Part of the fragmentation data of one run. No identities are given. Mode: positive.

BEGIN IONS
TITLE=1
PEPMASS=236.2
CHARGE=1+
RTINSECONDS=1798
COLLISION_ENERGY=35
166.2 100
86.1 91
87.1 52
151.2 7
221.2 3
END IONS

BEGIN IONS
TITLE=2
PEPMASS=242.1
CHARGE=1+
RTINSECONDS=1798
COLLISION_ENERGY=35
224.1 100
201.0 74
200.2 52
204.1 43
232.9 38
229.6 24
227.6 21
228.3 19
234.2 17
199.1 15
END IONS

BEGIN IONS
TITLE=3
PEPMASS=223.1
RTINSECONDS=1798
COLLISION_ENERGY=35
207.1 100
209.0 7
END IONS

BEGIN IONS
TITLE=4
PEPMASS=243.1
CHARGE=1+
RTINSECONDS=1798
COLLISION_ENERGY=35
225.2 100
235.8 83
222.6 73
235.1 60
201.5 38
224.5 37
202.1 25
88.2 24
145.3 18
154.9 16
END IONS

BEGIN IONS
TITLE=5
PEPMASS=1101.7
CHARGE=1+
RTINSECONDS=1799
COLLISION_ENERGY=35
666.3 100
665.2 64
1084.7 39
1044.5 30
648.4 26
647.3 16
486.4 15
485.2 15
1083.9 10
608.4 10
END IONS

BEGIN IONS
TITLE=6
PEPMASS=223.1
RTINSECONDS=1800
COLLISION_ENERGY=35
207.1 100
209.0 6
END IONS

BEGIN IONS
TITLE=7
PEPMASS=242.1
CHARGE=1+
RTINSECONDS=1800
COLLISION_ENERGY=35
224.3 100
201.1 73
204.1 58
223.5 53
206.2 47
221.1 41
121.1 27
226.9 21
196.1 21
229.1 18
END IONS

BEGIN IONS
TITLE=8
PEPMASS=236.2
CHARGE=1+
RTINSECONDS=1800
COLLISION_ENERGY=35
166.1 100
86.2 92
87.1 50
151.2 9
221.2 3
END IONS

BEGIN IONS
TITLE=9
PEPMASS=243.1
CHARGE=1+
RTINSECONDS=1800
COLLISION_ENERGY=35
235.6 100
225.3 45
202.0 43
234.8 43
205.3 41
222.3 29
130.3 24
228.0 24
197.0 20
186.3 19
END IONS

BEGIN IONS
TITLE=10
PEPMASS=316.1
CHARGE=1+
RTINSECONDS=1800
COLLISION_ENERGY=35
273.1 100
298.1 97
261.0 89
274.2 89
288.1 83
270.2 80
256.1 67
297.4 64
284.3 60
295.2 57
END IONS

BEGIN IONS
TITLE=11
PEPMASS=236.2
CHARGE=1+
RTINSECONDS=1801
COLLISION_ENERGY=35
166.1 100
86.1 100
87.1 51
151.0 7
221.1 4
END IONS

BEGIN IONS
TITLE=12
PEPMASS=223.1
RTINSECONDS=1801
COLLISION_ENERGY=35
207.0 100
209.1 7
END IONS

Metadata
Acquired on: LTQ-FT (Thermo Fisher Scientific)
Sample: a blank or control run
Data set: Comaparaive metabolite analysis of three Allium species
